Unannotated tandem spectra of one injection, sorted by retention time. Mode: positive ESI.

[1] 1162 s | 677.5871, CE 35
618.9894=39
636.8470=100

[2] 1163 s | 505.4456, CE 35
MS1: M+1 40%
196.9840=28
254.8704=100
297.1218=25
298.1832=28
307.1318=57
312.6693=82
313.3885=77
429.2871=46
463.8115=23
468.7469=25
476.7451=52

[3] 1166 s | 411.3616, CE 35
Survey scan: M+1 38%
119.0953=5
142.9497=4
161.1082=5
163.1148=8
173.1544=10
185.2289=14
189.1480=4
194.7777=4
203.1595=6
209.1779=5
229.1760=5
235.1613=3
271.3256=13
275.3222=4
282.0580=4
295.2522=10
309.3051=11
311.0228=4
327.3252=3
350.1006=5
355.7576=4
367.1053=6
369.8585=8
393.3951=100
403.8554=4

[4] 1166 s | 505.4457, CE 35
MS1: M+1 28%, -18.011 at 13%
255.1003=64
283.1725=80
291.2875=25
309.9365=28
313.0517=39
371.0853=100
416.9964=30
445.8510=36
447.4474=28
450.0308=27
464.1768=48
482.6522=56
487.4903=33

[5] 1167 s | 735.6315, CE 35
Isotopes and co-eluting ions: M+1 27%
718.4623=100

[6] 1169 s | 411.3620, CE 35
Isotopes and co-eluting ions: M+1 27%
142.0862=33
145.1667=21
145.9318=19
147.1534=15
149.1713=50
157.0871=92
158.0070=22
163.2054=28
171.1712=34
172.9982=35
175.1522=17
179.1604=14
183.1754=45
185.0501=12
197.1636=21
199.2158=19
203.1173=28
211.1299=17
215.2177=35
226.1307=19
365.3407=24
369.2219=21
369.8886=17
383.2852=59
388.8557=21
392.8336=100
395.9561=39
399.4004=31

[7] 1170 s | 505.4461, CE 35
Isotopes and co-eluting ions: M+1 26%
255.2244=29
282.3021=27
313.2164=100
447.1522=27
461.0582=36
469.1339=24

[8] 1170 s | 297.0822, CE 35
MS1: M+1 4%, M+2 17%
94.9945=1
111.0322=4
114.0680=2
200.1416=2
243.2904=2
253.2097=15
255.0071=1
257.1795=7
258.0530=4
269.2567=3
270.1503=1
278.0813=6
281.0765=54
281.8880=4
283.1654=100

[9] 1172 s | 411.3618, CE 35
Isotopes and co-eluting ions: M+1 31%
122.9727=5
131.1034=11
145.0754=6
150.9730=6
157.0449=18
171.1760=6
173.0271=14
175.0500=12
177.0645=7
199.0744=8
200.8808=5
205.1345=5
209.2366=6
211.0190=6
231.1928=5
239.2253=6
247.2142=8
253.1314=24
301.3160=8
305.2457=6
313.1663=10
327.3748=19
351.4100=7
367.7711=9
369.6773=11
390.3383=11
393.4082=100
396.0925=13

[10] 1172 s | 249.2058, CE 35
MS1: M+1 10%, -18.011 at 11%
100.8943=1
114.9444=30
116.9307=3
122.9736=6
172.9577=100
174.9392=6
177.1040=1
188.9842=3
193.1515=4
203.0172=6
204.9936=20
207.1558=2
207.8715=2
209.0278=3
222.8206=4
231.1812=21
234.2149=2
239.9464=1

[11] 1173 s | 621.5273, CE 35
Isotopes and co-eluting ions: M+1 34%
213.0245=87
313.3567=37
322.6953=37
430.1458=45
546.7596=79
582.9347=37
598.1911=70
600.8832=100

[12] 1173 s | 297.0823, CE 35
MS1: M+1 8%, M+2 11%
149.0334=2
167.0158=2
185.1451=2
203.0506=3
225.1544=3
252.9586=3
255.2965=2
258.0482=2
270.1453=2
281.1953=42
283.1907=100

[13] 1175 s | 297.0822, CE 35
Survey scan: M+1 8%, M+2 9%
255.8399=2
278.6923=2
279.3345=4
281.0951=100

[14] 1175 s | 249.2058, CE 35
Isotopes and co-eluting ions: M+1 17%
97.0823=2
104.9716=4
114.9441=28
116.8640=7
133.0042=3
137.0966=1
161.1729=3
173.0250=100
174.9876=6
177.1166=1
203.0129=4
204.1059=3
205.0171=6
207.2514=2
221.0630=4
222.8000=4
231.0345=36
232.9941=2
241.9424=1

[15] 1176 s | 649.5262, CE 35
322.3622=39
340.9953=100
603.8538=54
630.9510=59
631.9153=49

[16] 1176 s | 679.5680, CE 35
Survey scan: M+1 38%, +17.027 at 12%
627.1946=100

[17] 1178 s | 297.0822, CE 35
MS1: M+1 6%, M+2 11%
278.2452=1
279.2382=5
281.1542=100

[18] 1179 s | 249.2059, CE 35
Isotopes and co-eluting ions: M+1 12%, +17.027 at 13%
101.0341=2
114.9230=29
116.8926=12
163.1620=1
172.9372=100
175.0648=8
190.9379=5
193.1252=9
193.8712=2
203.0937=7
204.9151=13
207.1983=1
208.8956=6
216.9985=2
221.2748=2
226.1957=2
231.0294=18
233.1092=2

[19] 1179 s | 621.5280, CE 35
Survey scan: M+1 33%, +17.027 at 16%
313.2277=100
370.7944=28
428.3241=33
443.1166=33
580.0823=22
586.0801=40
602.2906=35

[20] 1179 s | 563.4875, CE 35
212.8503=34
224.9247=52
309.3423=45
312.9579=100
324.3868=73
371.1700=41
427.9214=38
528.9245=49
532.1569=56

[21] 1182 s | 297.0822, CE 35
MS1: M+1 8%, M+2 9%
239.1365=2
279.1267=4
281.1399=100

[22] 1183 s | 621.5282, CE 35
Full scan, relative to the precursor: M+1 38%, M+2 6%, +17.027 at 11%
255.1399=79
265.1826=80
269.1899=80
313.0952=100

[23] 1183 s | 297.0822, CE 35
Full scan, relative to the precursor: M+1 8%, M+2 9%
101.9307=1
200.2366=1
202.9882=2
228.0340=1
229.2133=5
253.2225=2
254.3217=2
258.0435=2
271.0530=1
278.9478=1
281.1379=27
283.0635=100

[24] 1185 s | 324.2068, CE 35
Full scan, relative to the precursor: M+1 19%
212.1515=4
213.0544=2
268.1418=100
269.1392=61
307.2679=2

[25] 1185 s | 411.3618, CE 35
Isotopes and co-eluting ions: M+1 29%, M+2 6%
133.0551=3
145.0968=2
159.0602=2
178.1158=2
199.1059=4
201.1941=4
215.1181=5
219.2661=3
240.9570=1
243.1958=2
255.3058=2
259.0686=2
269.0403=3
273.3171=3
279.2073=3
287.2606=2
311.0046=1
329.7360=2
336.8685=1
353.3539=4
366.1935=4
366.9081=2
372.8009=3
382.9483=1
385.3557=8
395.4416=100

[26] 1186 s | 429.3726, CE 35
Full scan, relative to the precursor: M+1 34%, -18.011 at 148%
149.0755=3
175.1487=4
204.9539=3
212.9841=4
219.0732=10
247.1757=9
257.1495=10
261.0418=2
269.1791=9
270.9165=9
289.3179=3
299.3694=4
309.3410=4
315.2661=5
316.3791=3
341.1733=3
343.2977=3
356.6692=2
369.7083=4
371.2136=7
383.4013=10
388.3069=13
393.4669=11
411.4156=100

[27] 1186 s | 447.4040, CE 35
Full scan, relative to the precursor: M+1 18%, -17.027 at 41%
175.0897=8
210.8784=9
252.2206=8
255.1313=69
257.2686=12
275.3164=11
292.1555=8
313.1893=41
349.2653=9
384.9242=16
393.2272=22
401.3003=12
402.7527=10
411.3112=20
412.0105=11
426.4634=23
429.1270=100
429.7692=62
431.4411=10
437.9106=23

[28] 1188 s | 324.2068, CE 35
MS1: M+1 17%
212.0950=3
268.2060=100

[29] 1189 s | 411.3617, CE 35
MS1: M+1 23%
119.0585=5
130.9026=3
151.0444=2
164.1625=3
164.9629=2
173.1321=10
177.0711=3
185.2076=5
191.2232=6
203.2307=3
218.9371=7
229.2389=2
231.2684=3
243.2500=3
254.0164=2
255.2596=11
267.2832=3
275.2469=4
279.2217=2
297.2738=6
301.2524=3
339.2720=5
367.9134=2
383.1443=3
384.7969=5
393.1965=7
395.4129=100
396.0406=3

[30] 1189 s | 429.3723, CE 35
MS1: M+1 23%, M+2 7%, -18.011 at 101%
121.1011=4
162.9174=9
171.1532=4
177.1146=3
205.1079=3
215.2688=4
217.1260=6
231.1993=5
235.2305=17
247.1886=4
281.3135=11
284.9722=3
287.2999=5
289.2710=7
295.2583=6
297.3286=3
307.2315=3
311.2290=3
315.2976=10
327.2059=7
329.3391=3
333.2927=3
343.4191=3
369.6537=6
371.2903=8
385.1990=8
388.9343=5
411.4572=100

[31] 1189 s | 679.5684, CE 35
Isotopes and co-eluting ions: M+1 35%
311.2595=40
313.1277=22
621.3843=22
660.8824=100

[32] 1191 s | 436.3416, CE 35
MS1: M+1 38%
373.3237=2
377.2571=3
390.4716=11
391.1374=100
394.2235=2
395.4022=2
418.3200=5

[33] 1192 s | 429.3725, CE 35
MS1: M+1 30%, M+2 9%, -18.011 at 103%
137.0211=4
170.7962=4
173.0469=5
181.0482=5
185.1086=4
192.8971=3
207.0468=3
208.9317=3
235.0897=7
271.3285=4
275.2075=6
287.2832=3
289.3275=9
303.3334=3
305.1046=10
315.0344=9
318.8116=3
324.4005=3
327.3228=4
341.1255=7
367.0711=3
371.3304=6
382.9243=9
393.3357=27
407.6579=3
411.4320=100
414.7155=4
420.4515=7

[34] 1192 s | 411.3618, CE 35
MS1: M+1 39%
145.0993=14
147.1264=10
188.9340=15
201.2464=11
215.1676=12
219.2030=11
231.1941=13
233.0882=14
243.2528=9
255.3045=33
261.0478=10
297.3694=40
298.7087=12
311.2883=19
314.3389=12
315.2457=21
316.1367=16
321.0664=27
339.2812=10
351.3015=10
371.7503=53
377.4413=11
385.1584=25
389.9920=12
390.8079=19
392.2498=17
394.9331=100
398.3851=13

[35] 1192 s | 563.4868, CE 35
214.9368=20
271.2912=24
307.3339=17
313.1966=54
371.0742=20
501.7319=27
517.2422=29
535.2861=36
545.3216=100
554.8141=22

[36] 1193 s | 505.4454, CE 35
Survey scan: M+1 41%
221.1447=66
227.4646=65
254.5922=68
255.3970=47
280.5103=25
310.6248=25
311.4616=100
415.0099=66

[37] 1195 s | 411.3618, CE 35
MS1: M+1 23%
121.0141=7
140.8985=6
142.0484=5
147.0633=11
156.9584=15
163.1681=10
169.0956=8
171.2090=5
175.1312=13
189.2264=6
211.2374=5
215.2523=7
229.0544=5
239.1354=7
253.1080=6
295.2706=4
298.3007=5
299.2190=5
305.8063=4
340.2231=10
351.2005=7
366.0386=6
369.1016=4
369.8662=17
383.4655=20
385.6633=5
393.3810=100
395.8932=5

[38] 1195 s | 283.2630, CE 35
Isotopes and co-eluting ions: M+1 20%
88.9096=18
90.9265=3
94.9876=8
107.0420=4
109.0036=4
123.0606=5
133.0475=30
135.0801=11
137.1105=4
139.1117=7
163.1523=4
165.1626=3
169.1025=2
177.0815=20
195.1194=2
199.1804=4
213.1736=12
225.1897=3
237.2915=3
238.9569=8
241.1317=4
242.0493=5
247.3119=43
251.1412=7
265.1908=95
266.9789=100
268.1308=18
270.1650=3

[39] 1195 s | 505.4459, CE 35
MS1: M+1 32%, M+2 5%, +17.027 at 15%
176.9079=28
255.3135=40
282.3398=46
312.9653=91
377.1573=28
401.1364=31
407.1988=34
455.7321=100
459.1562=68
486.7856=37

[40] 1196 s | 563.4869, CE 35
197.9226=34
301.2274=38
312.9718=46
368.7828=38
544.7621=100
545.6647=76

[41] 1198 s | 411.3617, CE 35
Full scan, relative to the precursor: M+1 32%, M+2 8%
123.1040=5
154.9189=12
157.0783=44
163.1851=38
171.1578=9
177.1026=14
183.1648=10
187.1013=14
227.1171=10
261.2482=10
265.2835=7
275.1985=9
281.1396=9
295.1715=23
309.3702=7
321.1784=12
366.8041=10
368.2170=12
369.2733=11
383.1726=31
387.7509=8
393.3775=100
396.0181=16

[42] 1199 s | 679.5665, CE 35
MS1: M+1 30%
309.2077=100
529.8655=24
644.4267=38

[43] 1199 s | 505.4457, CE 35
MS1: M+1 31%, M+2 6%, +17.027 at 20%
191.1863=22
256.9135=20
311.6920=49
313.0999=100
459.2333=33
461.7127=17
463.8015=20
483.9816=22
486.6706=13
487.4633=30

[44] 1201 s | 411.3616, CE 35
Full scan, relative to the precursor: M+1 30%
142.9991=4
145.0713=7
146.9651=10
156.8662=10
159.1477=5
161.0910=5
163.1574=15
174.9309=16
185.1613=4
187.1076=9
201.1204=3
211.1503=3
213.2182=5
219.0161=3
225.2059=6
269.0752=3
272.2318=3
315.1195=3
352.2639=4
369.8892=17
378.2492=4
383.0493=5
386.0082=5
388.0280=6
393.3971=100
394.2118=3
395.9709=26
396.9985=3

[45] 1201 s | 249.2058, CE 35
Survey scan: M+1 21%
114.8903=37
116.9825=15
119.9845=2
133.0020=3
161.1307=2
173.0460=100
175.0695=5
179.1748=2
193.0864=12
203.1414=5
204.9752=17
207.9147=4
220.9973=8
231.1663=29
239.9230=3

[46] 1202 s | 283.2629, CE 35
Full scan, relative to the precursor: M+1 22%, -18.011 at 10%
93.1165=5
95.0442=6
99.0328=5
106.9768=3
109.0611=6
111.0137=4
123.1032=3
133.0114=23
135.0453=12
137.1606=6
149.1041=10
167.0359=2
177.0293=23
184.8021=2
195.0381=10
213.1759=4
221.1729=4
225.1363=4
227.2490=6
239.0083=5
241.2865=5
241.9337=8
251.1163=7
253.2153=2
255.1691=5
265.1998=100
267.0661=97
268.1384=11

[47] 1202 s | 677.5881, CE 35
284.7265=93
310.8828=54
371.3359=38
427.2349=100
428.1758=59
481.3022=41
605.5273=55
632.5234=71
635.1434=59
655.9000=50
658.4661=54
659.5328=93

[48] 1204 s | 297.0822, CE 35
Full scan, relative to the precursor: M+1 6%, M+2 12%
255.5783=1
279.2328=3
281.0769=100

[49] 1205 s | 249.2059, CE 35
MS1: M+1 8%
72.9962=3
100.9822=6
114.9947=24
116.1469=2
117.0530=6
120.0681=2
121.1348=1
137.0544=2
162.0358=2
165.2088=4
173.0399=100
175.0462=2
192.9947=5
203.0130=5
204.9611=5
206.1861=2
206.9667=1
213.1584=2
231.0439=20

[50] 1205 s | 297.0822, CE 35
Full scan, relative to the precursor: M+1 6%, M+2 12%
145.0483=1
161.0666=2
165.0468=1
171.0052=1
199.1397=1
212.1146=1
221.1935=2
227.0223=2
229.1411=2
243.1446=3
253.1246=6
255.2035=3
257.2239=5
257.9478=3
271.2950=2
278.9753=2
281.1171=26
283.1702=100

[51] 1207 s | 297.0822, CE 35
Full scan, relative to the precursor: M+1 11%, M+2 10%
278.6929=2
279.3179=2
281.0740=100

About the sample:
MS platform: LTQ-FT (Thermo Fisher Scientific)
Sample: blank or medium control
Study: LC-MS analysis of parsley
Repository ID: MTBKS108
